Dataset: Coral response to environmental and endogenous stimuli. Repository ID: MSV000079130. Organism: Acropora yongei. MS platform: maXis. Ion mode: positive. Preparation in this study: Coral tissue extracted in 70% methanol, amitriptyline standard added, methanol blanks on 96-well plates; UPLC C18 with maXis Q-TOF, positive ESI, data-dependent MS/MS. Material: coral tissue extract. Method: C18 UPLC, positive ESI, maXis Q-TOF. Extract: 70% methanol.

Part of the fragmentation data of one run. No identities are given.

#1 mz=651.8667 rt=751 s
<mz_values>90.9752 107.9681 135.0007 135.0516 158.9620 173.0766 174.9480 175.9580 197.9739 200.9550 226.9532 240.9052 242.9231 243.9449 244.9375 294.9436 315.9871 362.9356 373.2455 378.9305 379.9089 396.9048 479.3987 503.2213 505.3178 514.8781 535.8739 649.5741</mz_values>
<intensity_values>14 22 20 15 52 13 17 15 18 17 100 15 22 15 32 15 14 23 15 13 17 14 15 14 16 14 18 13</intensity_values>

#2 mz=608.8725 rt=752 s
<mz_values>90.9753 132.9942 158.9626 163.0062 197.9740 200.9525 226.9547 227.9563 228.9580 243.9481 266.9910 268.9359 270.9768 282.8982 298.9214 336.9260 337.0249 379.2599 379.9307 382.0555 382.7794 434.8913 446.9134 451.1009 485.3914 588.1826 605.9166 606.4703</mz_values>
<intensity_values>8 8 14 10 7 100 15 6 7 7 9 7 11 11 8 15 6 7 6 9 5 5 8 5 8 5 5 7</intensity_values>

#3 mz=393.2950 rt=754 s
<mz_values>120.9967 177.1136 179.1029 188.0298 200.9702 209.0826 325.1658 335.1496 373.1918 380.1595</mz_values>
<intensity_values>100 52 70 81 61 89 76 76 85 76</intensity_values>

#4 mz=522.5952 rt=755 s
<mz_values>129.9908 136.1104 150.1294 158.9659 165.0833 181.9503 190.9169 226.9534 235.1366 241.1366 252.9660 270.3076 274.9179 313.7549 338.2348 358.2351 366.8861 369.1195 443.1468 454.2674 461.3957 520.5330 520.5739 521.0371 522.5987</mz_values>
<intensity_values>13 8 9 10 13 12 9 9 16 9 12 9 8 7 11 8 6 7 9 4 8 6 9 5 100</intensity_values>

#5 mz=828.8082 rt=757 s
<mz_values>158.9598 200.9514 200.9811 216.9194 226.9485 265.1499 336.9169 352.8965 354.9102 362.9276 379.9213 420.8877 421.9012 422.8817 429.8544 430.9134 441.2046 469.3378 472.8964 490.8702 498.8955 511.9057 531.3816 566.9042 570.8487 648.9341 754.7855 805.8456</mz_values>
<intensity_values>24 30 18 18 100 17 38 40 32 26 17 46 18 43 18 18 17 21 17 19 17 18 22 18 17 18 23 19</intensity_values>

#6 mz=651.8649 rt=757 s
<mz_values>107.9741 109.9685 158.9656 174.9639 175.9472 200.9500 216.9299 226.9505 227.9494 242.9275 242.9664 243.9477 244.9807 258.9324 294.1232 294.9409 310.9264 311.0106 312.9340 352.9062 446.9042 479.2455 480.1565 488.8913 521.0870 623.8135 649.5801 650.0601</mz_values>
<intensity_values>18 16 23 18 13 16 17 100 13 20 16 53 15 14 12 21 20 18 14 16 14 12 15 15 13 12 14 12</intensity_values>

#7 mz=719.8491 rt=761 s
<mz_values>120.9833 135.0074 150.0147 158.9632 200.9482 212.9386 226.9510 227.9648 242.9166 243.9423 265.9475 268.9319 276.0177 281.0028 296.1197 310.9339 311.9337 359.3129 362.9252 378.9152 379.9178 380.9662 391.3688 394.9201 469.9327 599.8657 608.9071 670.8031</mz_values>
<intensity_values>14 15 13 15 19 17 100 14 15 52 13 12 14 13 13 23 16 17 29 18 29 16 13 13 15 15 12 13</intensity_values>

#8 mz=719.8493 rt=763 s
<mz_values>148.9512 158.9649 181.0866 200.9460 226.9496 227.9585 243.9443 294.9407 310.0217 311.9151 332.1929 336.9360 362.9392 364.0092 367.0378 378.9163 411.8663 421.3510 430.9023 448.8955 458.2278 464.8981 507.2820 514.8854 550.0199 605.9242 664.4619 666.8597</mz_values>
<intensity_values>19 40 13 23 100 17 33 27 15 28 13 17 20 14 16 33 14 14 26 19 16 13 17 14 15 13 14 13</intensity_values>

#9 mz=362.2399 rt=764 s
<mz_values>90.9749 93.0577 109.0645 122.0670 123.0815 124.0827 133.0995 137.1360 149.1286 150.1242 158.9630 160.9742 168.1450 179.1441 180.1051 180.1425 212.0448 230.0608 232.0663 233.0556 240.0594 242.0504 261.1817 285.1107 295.2330 322.2037 331.2559 362.2407</mz_values>
<intensity_values>10 9 10 11 37 10 9 9 10 10 51 8 9 52 9 9 10 31 8 9 9 10 11 9 10 10 15 100</intensity_values>

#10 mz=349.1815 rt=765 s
<mz_values>129.0573 151.1353 189.9716 216.0451 217.0408 230.0638 231.0607 269.2514 309.2021 343.0050 347.0305 349.1773</mz_values>
<intensity_values>13 10 9 8 9 13 15 6 12 6 8 100</intensity_values>

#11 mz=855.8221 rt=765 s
<mz_values>158.9629 211.0923 226.9482 227.9579 232.9006 243.9346 256.9565 270.9751 294.9442 336.9378 338.9370 378.9108 379.9134 379.9834 381.2841 393.2956 396.9350 430.9091 446.8778 446.9102 447.9025 472.9090 498.9356 514.8812 567.8936 584.9315 650.8554 852.7882</mz_values>
<intensity_values>28 17 100 14 15 27 15 15 15 17 18 17 52 22 14 17 14 49 15 20 41 21 14 20 18 16 14 16</intensity_values>

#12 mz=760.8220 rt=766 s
<mz_values>123.0426 150.1262 158.9646 200.9434 216.9223 218.9148 226.9527 227.9517 276.9330 284.9015 294.9359 352.8961 354.8862 362.9215 362.9608 363.9321 378.8815 393.2985 404.9097 421.8972 427.1210 430.9187 473.8863 487.1743 489.8662 489.8971 498.8949 515.0146</mz_values>
<intensity_values>18 16 19 17 59 16 100 30 18 17 30 22 27 35 19 16 19 39 17 32 17 19 17 20 17 15 17 19</intensity_values>

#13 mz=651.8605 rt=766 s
<mz_values>158.9606 200.9509 223.0923 226.9492 227.9517 228.9624 242.9370 242.9621 243.9425 244.9639 270.9746 291.8734 294.9316 295.1192 310.8377 311.9179 326.9101 336.9223 378.9138 379.9087 387.2048 394.2999 424.9726 430.9174 447.9080 488.8757 602.6592 641.8175</mz_values>
<intensity_values>13 19 12 100 11 14 9 10 29 13 11 10 12 11 8 9 13 10 14 13 12 9 10 10 9 14 10 10</intensity_values>

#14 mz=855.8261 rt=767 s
<mz_values>150.1273 158.9675 175.9516 226.9515 242.9465 243.9448 268.9405 294.9364 294.9688 298.1320 336.9245 351.2166 352.2094 362.9223 373.3008 378.9105 420.8799 428.0387 430.9158 446.3636 446.9069 448.8983 451.9182 514.8849 515.8875 516.8952 540.8746 587.0111</mz_values>
<intensity_values>19 12 15 100 19 27 13 17 16 13 25 13 18 25 18 16 12 14 23 13 18 16 12 24 14 14 14 14</intensity_values>

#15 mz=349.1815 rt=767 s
<mz_values>157.0718 220.0419 230.0577 276.1365 283.0881 300.1639 331.0877 347.1705 347.2608 349.1829</mz_values>
<intensity_values>13 12 5 7 9 10 7 13 7 100</intensity_values>

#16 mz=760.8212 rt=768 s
<mz_values>158.9659 216.9269 225.0770 226.9536 229.9732 243.9411 270.9717 282.9609 294.9385 303.2300 311.9345 336.9216 340.0264 352.8909 353.9125 354.8995 362.9239 378.9603 404.9030 420.8885 421.8964 422.8832 422.9458 464.2420 472.8965 501.2135 598.8567 619.5800</mz_values>
<intensity_values>29 20 17 100 16 27 26 19 42 19 20 18 20 58 17 16 26 23 23 23 19 31 17 17 19 16 17 21</intensity_values>

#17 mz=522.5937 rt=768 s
<mz_values>123.0408 158.9656 184.8906 186.9692 200.9526 216.9121 226.9452 227.0490 230.9248 249.1564 252.9593 263.1313 270.3271 301.2130 319.9145 325.2223 340.9297 386.1731 387.2689 479.2535 481.2772 486.2321 508.9959 519.3206 522.5983</mz_values>
<intensity_values>17 9 9 8 16 8 8 8 9 9 9 9 11 12 13 14 17 5 8 9 12 11 11 15 100</intensity_values>

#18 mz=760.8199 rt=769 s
<mz_values>158.9610 200.9545 216.9249 218.9215 226.9532 266.9811 270.9892 284.9066 284.9668 295.9458 336.9233 352.8979 353.0675 354.8984 362.7926 394.3199 404.9092 420.8885 422.8790 455.1845 488.8744 550.8341 608.8788 623.5211 638.8755 691.1512 757.6652 758.3829</mz_values>
<intensity_values>15 18 24 15 100 16 14 19 13 13 15 42 16 19 11 12 12 26 14 12 12 11 11 11 15 11 12 13</intensity_values>

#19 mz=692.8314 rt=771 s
<mz_values>135.0051 158.9621 200.9545 216.9230 225.9650 226.9513 227.9573 268.9712 284.9044 294.9496 336.9207 354.8716 362.9440 366.9050 378.9065 384.4312 401.9394 404.9013 404.9333 409.1492 410.1199 427.1518 430.9129 434.8954 441.1045 472.8840 575.3555 690.5328</mz_values>
<intensity_values>13 12 21 28 15 100 13 14 16 16 35 12 22 12 13 15 15 11 12 11 14 14 18 11 12 13 13 12</intensity_values>

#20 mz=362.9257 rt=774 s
<mz_values>90.9772 122.9795 123.1186 124.0899 150.1444 158.9645 180.0097 226.9521 230.0610 231.0657 232.0608 240.0536 242.0509 243.0601 247.9933 249.0694 251.1656 267.1017 267.1635 304.1919 307.2267 308.2246 340.0754 360.3522 361.1422 361.2745</mz_values>
<intensity_values>18 19 17 16 7 100 18 50 51 13 42 29 34 17 10 12 14 17 14 16 19 14 16 12 12 18</intensity_values>

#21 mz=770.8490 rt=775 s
<mz_values>111.0923 149.1316 158.9646 159.9690 200.9478 226.9517 227.9588 228.9461 259.9460 281.8049 284.9271 293.9363 294.9356 295.9357 303.9386 362.9300 363.9330 364.9378 387.2818 421.1731 430.9138 431.9222 481.1176 502.9010 556.8624 565.3336 694.9399 767.6412</mz_values>
<intensity_values>9 7 14 7 9 100 13 8 7 8 9 7 36 8 11 67 8 7 8 9 50 15 7 11 7 8 10 8</intensity_values>

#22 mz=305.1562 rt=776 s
<mz_values>145.0886 158.1893 212.2414 213.2413 217.1035 232.1279 236.0558 305.1585</mz_values>
<intensity_values>19 12 18 21 14 17 16 100</intensity_values>

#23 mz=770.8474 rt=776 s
<mz_values>158.9646 216.9287 226.9513 227.9554 294.9379 296.9465 302.9890 321.2127 352.9005 360.0538 362.2549 362.9275 363.0470 363.9412 366.4373 404.9311 430.9160 440.1491 485.3875 498.9050 502.8852 543.4379 566.8678 573.8688 666.9398 702.8961 767.5089 767.7593</mz_values>
<intensity_values>11 7 100 16 25 5 5 4 9 5 4 49 4 4 4 5 22 5 4 8 5 5 6 5 4 4 4 5</intensity_values>

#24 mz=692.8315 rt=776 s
<mz_values>158.9648 200.9534 216.9255 217.9429 218.9212 226.9491 227.9567 242.9453 284.9073 285.9358 285.9863 294.9471 333.9487 336.9291 350.1832 365.9803 385.1663 404.9241 406.9313 420.9224 472.9027 476.8752 498.9279 502.9010 576.8523 592.8450 689.5159 690.5191</mz_values>
<intensity_values>26 19 29 19 17 100 16 15 18 16 17 19 16 37 16 17 16 17 18 20 18 15 17 19 16 23 16 16</intensity_values>

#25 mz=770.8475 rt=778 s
<mz_values>158.9648 216.9304 226.9517 227.9552 250.1195 267.1147 294.9391 298.9732 310.9347 356.8961 362.9289 362.9786 363.9248 364.9474 422.0597 430.9135 462.8811 473.4653 498.9005 540.9030 573.8352 573.8972 579.1966 608.8930 627.3141 657.1949 728.5079 768.6006</mz_values>
<intensity_values>15 7 100 12 5 7 26 6 6 7 40 5 6 6 5 33 5 7 10 6 6 6 5 5 5 5 5 6</intensity_values>

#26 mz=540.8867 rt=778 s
<mz_values>129.9911 135.0044 135.0494 136.0085 150.1321 158.9638 159.9614 182.8941 187.0025 190.9365 200.9520 201.9335 201.9573 218.9223 226.9483 252.9000 255.2379 265.9733 268.9425 270.9829 294.9367 336.9228 407.2765 454.2640 503.2713 538.4296 538.6328 539.2795</mz_values>
<intensity_values>15 15 15 14 14 21 12 17 14 12 100 12 12 10 18 11 13 14 10 11 20 21 15 12 12 11 13 11</intensity_values>

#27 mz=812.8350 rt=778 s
<mz_values>135.1075 150.1278 150.1565 151.1311 158.9606 199.0339 216.9262 226.9510 269.9715 294.9411 336.9271 337.9171 362.9303 404.9145 404.9584 430.9141 465.2734 469.9470 472.8998 473.8248 473.8980 474.9482 540.8924 542.9352 608.8834 676.8676 677.8539 709.8024</mz_values>
<intensity_values>11 100 17 30 16 11 12 46 11 18 17 11 21 29 12 18 12 11 38 12 16 20 33 14 24 18 11 11</intensity_values>

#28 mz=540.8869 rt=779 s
<mz_values>118.9734 129.9884 135.0050 158.9662 171.0608 199.8962 200.9529 201.9583 202.9607 218.9275 226.9465 246.9374 265.9701 269.0298 301.1337 311.2812 439.1711 470.3468 472.3083 492.5632 538.3170 538.6403 539.3195</mz_values>
<intensity_values>11 6 15 15 16 13 100 7 11 25 14 10 8 7 18 15 8 8 10 8 12 11 11</intensity_values>

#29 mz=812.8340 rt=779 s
<mz_values>134.0955 135.1044 150.1262 151.1301 152.0789 206.7834 226.9523 268.9743 336.9196 350.0368 378.9295 404.9095 405.9149 416.8575 469.9333 472.8972 474.9416 475.0154 498.9128 525.0144 540.8955 542.8997 583.8739 584.8890 608.8796 612.6005 677.8984 746.5949</mz_values>
<intensity_values>14 24 100 16 14 15 63 18 30 18 15 35 35 17 15 38 20 14 20 14 49 17 14 18 23 15 21 15</intensity_values>

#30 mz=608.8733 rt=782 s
<mz_values>129.9910 132.9896 135.0030 137.0572 158.9641 200.9529 201.9588 202.9527 202.9896 226.9502 243.9480 262.9061 265.9643 266.9649 268.9470 270.9803 271.9041 310.9240 335.1386 336.9205 362.9405 378.9033 408.8924 436.1205 459.9866 462.4228 580.7394 606.4113</mz_values>
<intensity_values>6 7 8 8 9 100 5 10 6 20 7 6 5 5 10 5 6 6 9 18 5 5 6 5 7 6 7 6</intensity_values>
